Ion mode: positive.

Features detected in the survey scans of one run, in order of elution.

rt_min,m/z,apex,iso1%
14.05,145.952,2.3e1,-
14.05,141.981,4.2e1,-
14.05,384.236,2.4e1,-
14.06,245.224,7.8e1,-
14.06,264.241,5.3e1,-
14.06,413.200,2.5e1,-
14.07,111.519,5.8e1,-
14.07,140.995,4.0e1,-
14.08,186.982,2.6e1,-
14.09,206.103,2.4e1,-
14.10,101.070,2.0e1,-
14.10,690.421,2.0e1,-
14.11,377.274,3.6e1,-
14.11,689.424,2.8e1,-
14.13,353.325,3.2e1,-
14.13,311.252,2.2e1,-
14.14,374.296,8.4e1,29
14.14,301.214,2.0e1,-
14.15,243.207,2.6e1,-
14.15,339.154,2.3e1,-
14.15,225.041,2.1e1,-
14.15,634.401,2.0e1,-
14.16,111.520,4.9e1,-
14.16,435.261,2.3e1,-
14.16,112.516,3.5e1,-
14.16,610.360,2.8e1,-
14.16,109.101,2.2e1,-
14.17,338.150,3.0e1,-
14.17,223.989,2.3e1,-
14.19,831.281,4.1e1,-
14.20,849.305,2.4e1,-
14.21,811.525,5.7e1,-
14.21,661.332,3.6e1,-
14.21,714.469,5.9e1,-
14.21,749.419,5.1e1,56
14.21,737.903,3.7e1,-
14.21,744.513,3.6e1,-
14.21,767.874,2.5e1,72
14.21,991.549,2.3e1,-
14.22,867.299,5.8e1,57
